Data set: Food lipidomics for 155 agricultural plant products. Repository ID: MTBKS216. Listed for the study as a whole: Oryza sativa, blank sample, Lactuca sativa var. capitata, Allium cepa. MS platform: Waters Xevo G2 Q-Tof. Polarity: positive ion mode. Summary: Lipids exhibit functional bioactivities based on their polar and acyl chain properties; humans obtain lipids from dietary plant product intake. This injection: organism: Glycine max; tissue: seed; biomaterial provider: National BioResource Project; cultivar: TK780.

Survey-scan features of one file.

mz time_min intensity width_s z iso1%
213.1471 11.50 6.4e2 3 - -
429.3760 11.50 6.3e2 2 - -
900.8011 11.50 2.4e3 3 - -
902.8146 11.50 1.6e3 13 - -
444.4099 11.50 7.1e2 3 - -
978.9180 11.52 1.9e3 3 - -
1043.9711 11.52 8.8e2 4 - -
217.1084 11.52 6.1e2 6 - -
714.4976 11.52 7.9e2 5 - -
413.2644 11.52 7.5e2 3 - -
903.7202 11.52 6.2e2 3 - -
982.8847 11.52 6.0e2 5 - -
979.9396 11.52 5.8e2 5 - -
149.0237 11.53 2.0e3 54 - -
427.3760 11.53 2.2e3 12 - -
399.3478 11.53 1.0e3 2 - -
1007.8906 11.53 9.7e2 10 1 43
164.9575 11.53 6.8e2 1 - -
902.8081 11.54 2.5e3 5 - -
876.7922 11.54 2.2e3 1 1 63
901.8283 11.54 9.9e2 2 - -
895.7774 11.54 9.1e2 4 - -
449.3408 11.54 9.0e2 4 - -
870.7470 11.54 8.6e2 3 - -
903.8267 11.54 6.4e2 4 - -
690.5084 11.54 6.3e2 2 - -
211.1312 11.55 8.3e2 2 - -
123.9308 11.55 5.7e2 2 - -
897.7753 11.55 2.0e3 3 - -
267.1501 11.55 8.4e2 2 - -
229.1448 11.55 7.0e2 5 - -
716.5082 11.55 5.9e2 2 - -
151.0976 11.56 9.8e2 6 - -
444.4032 11.56 9.0e2 3 - -
197.1191 11.56 8.9e2 3 - -
280.1647 11.56 6.7e2 3 - -
195.1243 11.56 6.6e2 3 - -
371.3072 11.56 1.4e3 2 - -
169.0866 11.56 1.2e3 11 - -
429.3702 11.56 6.3e2 2 - -
101.0613 11.56 6.0e2 6 - -
111.0934 11.56 5.7e2 3 - -
1008.8774 11.56 5.6e2 5 - -
171.1501 11.56 1.2e3 10 - -
255.1623 11.56 7.1e2 5 - -
171.1451 11.57 9.1e2 3 - -
428.3858 11.57 6.0e2 2 - -
193.1426 11.57 9.0e2 3 - -
183.1052 11.57 6.6e2 4 - -
163.1297 11.57 6.0e2 2 - -
477.3692 11.57 5.8e2 1 - -
1004.9463 11.58 2.4e3 9 - -
1041.9584 11.58 6.1e2 3 - -
188.9585 11.58 1.6e3 10 - -
714.5096 11.59 7.0e2 2 - -
895.7779 11.59 6.0e2 2 - -
157.0829 11.59 9.9e2 1 - -
444.4119 11.59 8.6e2 3 - -
894.7454 11.59 8.5e2 2 - -
1043.9852 11.59 1.1e3 3 - -
1041.9317 11.59 6.9e2 2 - -
1044.9709 11.60 1.0e3 4 - -
1040.9531 11.60 8.6e2 5 - -
155.1075 11.60 6.9e2 2 - -
901.8062 11.60 1.2e3 8 - -
229.1372 11.60 1.1e3 2 - -
1005.9502 11.61 7.3e2 14 - -
875.7760 11.61 6.7e2 2 - -
156.1165 11.61 6.5e2 1 - -
251.1855 11.61 2.1e3 39 - -
1043.9729 11.62 1.2e3 3 - -
193.1470 11.62 1.0e3 4 - -
449.3439 11.62 8.5e2 3 - -
1040.9755 11.62 7.7e2 2 1 93
163.1301 11.62 5.9e2 2 - -
213.1093 11.62 7.9e2 2 - -
167.1070 11.62 5.6e2 4 - -
267.1566 11.63 1.0e3 2 - -
444.4050 11.63 1.0e3 4 - -
428.3743 11.63 7.8e2 2 - -
876.8048 11.63 7.4e2 3 1 56
904.8312 11.63 6.2e2 3 - -
211.1336 11.63 9.1e2 6 - -
127.1119 11.63 5.8e2 2 - -
902.8026 11.63 1.4e3 3 - -
897.7708 11.64 1.4e3 5 - -
875.7873 11.64 9.1e2 4 - -
427.3743 11.64 1.6e3 2 - -
872.7694 11.65 1.6e3 2 - -
169.0876 11.65 9.1e2 5 - -
183.1030 11.65 8.4e2 6 - -
894.7429 11.65 8.3e2 3 - -
393.2930 11.65 6.5e2 2 - -
239.1309 11.65 6.2e2 3 - -
123.0802 11.65 6.1e2 5 - -
1043.9599 11.65 8.9e2 3 - -
114.0923 11.65 6.6e2 15 - -
899.7903 11.66 1.4e3 6 - -
102.0924 11.66 7.8e2 10 - -
413.2638 11.66 6.3e2 7 - -
237.1756 11.66 5.8e2 1 - -
849.7612 11.66 6.3e2 2 - -
156.1100 11.66 9.1e2 1 - -
155.1028 11.66 6.3e2 1 - -
117.0927 11.67 6.7e2 3 - -
399.3459 11.67 1.5e3 9 - -
433.3242 11.67 6.7e2 3 - -
156.1141 11.68 5.8e2 3 - -
155.1067 11.68 6.4e2 1 - -
193.1464 11.69 1.1e3 2 - -
227.1280 11.69 1.1e3 8 - -
211.1310 11.69 9.6e2 2 - -
195.1369 11.69 7.5e2 6 - -
338.3419 11.69 5.8e2 2 - -
169.0845 11.69 8.1e2 3 - -
1028.9450 11.69 6.4e2 5 - -
237.1664 11.70 9.3e2 2 - -
716.5220 11.70 7.2e2 2 - -
894.7602 11.70 7.0e2 3 - -
209.1181 11.70 6.8e2 2 - -
878.7942 11.70 6.3e2 3 - -
850.7653 11.70 5.9e2 2 - -
901.7999 11.70 1.4e3 2 - -
151.0979 11.70 1.0e3 23 - -
195.1235 11.70 7.4e2 9 - -
1007.9292 11.70 6.0e2 2 - -
205.0888 11.70 5.9e2 5 - -
876.7850 11.71 9.7e2 1 - -
875.7722 11.71 8.3e2 2 - -
171.1287 11.71 7.0e2 3 - -
872.7783 11.71 1.5e3 3 - -
271.1538 11.71 6.2e2 1 - -
1031.9574 11.72 9.1e2 2 - -
103.1117 11.72 1.1e3 2 - -
371.3115 11.72 9.9e2 2 - -
413.2605 11.73 8.9e2 5 - -
877.7966 11.73 7.8e2 4 - -
171.1002 11.73 7.2e2 2 - -
201.1109 11.73 6.5e2 5 - -
117.0879 11.73 6.6e2 4 - -
169.0867 11.73 1.1e3 2 - -
226.1763 11.73 6.9e2 2 - -
1029.9560 11.74 7.2e2 6 - -
163.1328 11.74 6.9e2 5 - -
964.9223 11.74 6.1e2 9 - -
207.1574 11.74 6.7e2 3 - -
195.1208 11.74 5.8e2 2 - -
996.8962 11.75 9.9e2 8 - -
449.3387 11.75 8.4e2 9 - -
193.1475 11.75 7.6e2 3 - -
993.9429 11.75 6.4e2 4 - -
213.1500 11.75 5.8e2 6 - -
1031.9617 11.76 1.7e3 2 - -
900.7929 11.77 2.4e3 8 - -
874.7791 11.77 2.3e3 6 - -
899.7856 11.77 2.1e3 2 - -
873.7853 11.77 1.4e3 4 - -
870.7613 11.77 7.0e2 4 - -
371.3182 11.78 1.1e3 9 - -
167.0351 11.78 5.7e2 5 - -
427.3785 11.78 2.1e3 16 - -
1011.8800 11.79 8.1e2 5 - -
996.9178 11.79 7.0e2 6 - -
193.1436 11.80 1.0e3 6 - -
130.1600 11.80 8.1e2 4 - -
899.7724 11.81 6.3e2 3 - -
207.1598 11.85 7.6e2 4 - -
123.9342 11.85 5.8e2 8 - -
993.9460 11.85 8.9e2 3 - -
102.0915 11.85 8.7e2 3 - -
428.3767 11.85 8.1e2 8 - -
279.1619 11.86 2.5e3 5 1 20
873.7705 11.86 1.7e3 3 - -
894.7526 11.86 1.5e3 10 - -
901.7971 11.86 1.5e3 3 - -
171.1506 11.86 1.3e3 9 - -
193.1454 11.86 1.3e3 4 - -
399.3508 11.86 1.1e3 4 - -
211.1008 11.86 6.7e2 6 - -
167.1087 11.86 6.2e2 7 - -
441.2892 11.87 8.8e2 3 - -
445.4018 11.88 6.8e2 3 - -
190.9581 11.88 1.6e3 99 - -
897.7620 11.88 1.3e3 5 - -
1058.9621 11.88 1.2e3 2 - -
309.2293 11.88 6.2e2 6 - -
1032.9420 11.88 6.1e2 2 - -
714.4965 11.89 6.5e2 3 - -
127.0773 11.89 6.4e2 2 - -
147.9321 11.89 2.2e3 147 - -
876.7961 11.89 1.7e3 13 - -
169.0860 11.89 9.1e2 4 - -
1022.9171 11.89 7.4e2 4 - -
899.7826 11.89 2.2e3 2 - -
237.1683 11.89 6.7e2 6 - -
251.1844 11.90 1.9e3 3 - -
894.7401 11.90 1.7e3 4 1 46
873.7744 11.90 1.6e3 2 - -
188.9583 11.90 1.5e3 19 - -
229.1429 11.90 8.0e2 2 - -
